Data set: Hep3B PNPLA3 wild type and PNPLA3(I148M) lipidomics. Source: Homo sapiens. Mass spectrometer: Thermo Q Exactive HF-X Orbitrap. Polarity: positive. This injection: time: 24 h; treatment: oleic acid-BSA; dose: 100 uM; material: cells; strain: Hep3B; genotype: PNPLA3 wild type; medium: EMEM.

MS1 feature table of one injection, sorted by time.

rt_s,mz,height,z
649,712.0554,4.7e6,-
650,707.5992,5.8e6,-
650,701.0827,4.8e6,-
650,722.5524,3.7e6,1
650,858.5985,2.7e6,1
650,713.0723,2.0e6,-
650,702.0729,1.9e6,-
650,712.5452,1.8e6,-
650,706.1851,1.7e6,-
650,1444.1778,1.5e6,-
650,839.6488,1.1e6,-
651,706.8814,1.6e6,-
653,1488.1002,1.7e6,1
653,665.5985,1.2e6,-
654,1565.1372,4.1e6,-
654,1570.0822,2.7e6,1
654,658.5085,1.1e6,-
655,1596.0992,3.3e6,1
655,208.1424,7.5e5,-
656,682.5605,6.6e6,1
656,786.5024,5.3e6,1
656,520.5086,3.0e6,-
656,758.3819,2.0e6,-
656,521.5113,2.0e6,-
657,820.5867,2.9e6,-
657,1494.1130,1.5e6,-
658,770.5074,2.5e6,-
658,1904.8458,1.6e6,-
658,1435.1220,1.4e6,-
658,653.5455,1.2e6,-
659,664.4910,3.1e6,-
659,732.9181,2.9e6,-
659,739.3958,2.8e6,-
659,732.2074,1.9e6,-
659,1544.0648,1.9e6,1
659,739.5952,1.5e6,-
659,784.0847,1.4e6,-
660,732.6744,3.9e6,-
660,734.5193,1.6e6,-
661,812.5180,6.6e6,1
661,627.5331,2.5e6,-
661,797.0737,1.8e6,-
663,651.5338,7.1e6,1
663,1572.1008,5.9e6,1
664,928.5899,8.0e6,1
664,1548.0994,7.7e6,1
664,884.6144,2.7e6,-
664,911.5645,2.6e6,-
665,804.5494,5.5e6,-
665,678.5439,4.8e6,1
666,1564.1312,5.6e6,1
668,214.4675,4.7e6,-
668,727.7811,3.7e6,-
668,739.4004,3.6e6,-
668,1489.0973,2.5e6,-
668,704.5207,1.8e6,-
669,854.5748,6.3e6,1
669,752.5232,5.3e6,1
669,805.5536,2.6e6,-
669,733.9182,1.8e6,-
669,302.7898,1.7e6,-
670,1422.0505,4.4e6,1
670,1590.1470,2.8e6,1
670,550.4914,2.6e6,-
671,1448.0674,4.2e6,1
671,732.4319,3.5e6,-
671,732.9110,3.1e6,-
671,732.6965,2.1e6,-
671,792.5865,1.4e6,-
671,758.9471,1.4e6,-
671,202.1425,1.3e6,-
672,214.4643,4.0e6,-
672,549.4872,3.9e6,-
672,830.5676,3.2e6,1
672,862.5593,3.2e6,-
672,1569.0881,2.1e6,1
673,758.5042,6.8e6,-
673,1616.1631,2.0e6,-
673,758.7415,1.5e6,-
674,762.5792,4.9e6,-
674,736.5113,4.0e6,-
674,758.6727,3.2e6,-
674,1594.1084,2.6e6,-
674,820.5867,1.7e6,-
674,202.1472,1.0e6,-
675,707.5960,6.8e6,-
675,1475.0836,5.1e6,1
675,752.4974,4.7e6,-
675,1595.1093,4.4e6,1
675,651.5348,4.1e6,-
676,758.6335,7.3e6,-
676,842.5688,4.0e6,1
676,1621.1261,3.2e6,1
676,758.9646,1.7e6,-
677,1548.0998,5.6e6,1
677,1603.0786,3.5e6,1
677,1576.0550,3.0e6,1
677,719.5325,1.6e6,-
677,732.9202,1.2e6,-
677,506.4932,2.4e6,-
677,524.5036,2.3e6,-
678,1456.0354,4.7e6,1
678,764.7148,4.5e6,-
679,1575.1190,3.0e6,-
679,1530.0650,2.2e6,-
679,1602.0725,1.8e6,-
680,758.1865,1.9e6,2
680,779.5405,1.7e6,-
680,757.5566,1.5e6,-
680,758.3972,1.4e6,-
681,758.4650,3.3e6,-
681,702.5349,8.3e5,-
682,551.5031,4.5e6,1
682,1528.0551,4.1e6,1
682,1627.0800,4.0e6,1
682,1574.1153,2.8e6,-
682,932.6148,1.4e6,-
682,783.5303,1.4e6,-
683,788.5177,3.4e6,1
683,904.5367,1.6e6,-
683,550.4902,1.2e6,-
684,778.5372,3.2e6,-
684,1619.1097,1.7e6,1
684,628.5685,1.3e6,-
684,1645.1265,5.5e6,1
684,1791.1478,4.4e6,1
684,1649.0839,1.4e6,-
685,909.5460,3.0e6,1
686,760.3739,3.0e6,-
686,772.7763,2.8e6,-
686,773.7932,1.5e6,-
686,341.3046,1.5e6,-
686,761.3643,1.3e6,-
687,1515.0612,5.7e6,-
687,736.5875,1.2e6,-
688,1483.0553,3.7e6,-
688,1508.0784,3.4e6,-
688,1554.0672,3.3e6,-
688,1680.1154,1.5e6,-
688,1448.0585,1.2e6,-
688,1481.0742,1.1e6,-
689,653.5491,4.6e6,1
689,1558.0856,3.4e6,1
689,1507.0934,2.8e6,-
689,724.5139,1.9e6,-
689,802.6066,1.4e6,1
690,1542.1499,7.2e6,1
690,930.6053,6.0e6,1
690,651.5348,4.4e6,1
690,913.5790,2.2e6,-
690,1541.0775,1.1e6,-
690,313.2734,1.0e6,-
690,784.9903,9.5e5,-
690,302.7947,9.1e5,-
690,771.5135,2.3e6,-
690,1576.1259,1.9e6,1
690,683.6083,1.1e6,-
690,1573.1179,9.5e5,-
691,1432.0352,1.4e6,-
691,738.3838,1.3e6,-
691,571.4608,8.0e5,-
692,1475.0854,2.9e6,1
692,1509.0766,2.5e6,1
692,1534.1032,2.3e6,-
692,796.5245,1.4e6,-
692,726.7924,1.4e6,-
692,1546.0982,1.2e6,-
693,723.5099,4.1e6,-
693,1568.1644,3.9e6,1
693,822.5399,1.7e6,-
693,792.0657,1.4e6,-
693,538.5190,1.2e6,-
694,680.4797,7.8e6,1
694,778.1985,3.4e6,-
694,791.0512,3.1e6,-
694,738.5044,1.8e6,1
694,779.1898,1.4e6,-
694,816.5513,1.1e6,-
695,770.5698,6.5e6,1
695,880.5895,3.1e6,1
695,1458.0537,2.3e6,1
695,790.5798,1.6e6,-
695,1529.0596,1.3e6,-
695,817.5927,9.9e5,-
695,758.1833,8.7e5,-
695,615.4863,5.7e5,-
696,731.6048,2.0e6,-
696,828.6227,1.5e6,1
696,1596.1149,1.4e6,1
696,863.5623,1.2e6,-
696,1600.0776,9.4e5,-
697,719.5960,3.1e6,-
697,834.5278,2.8e6,1
697,246.1011,5.9e5,-
698,775.5476,6.6e6,1
698,1501.1016,4.6e6,1
698,797.5294,1.9e6,1
698,1624.0801,1.7e6,1
698,1531.0723,1.3e6,-
698,1578.0721,1.2e6,-
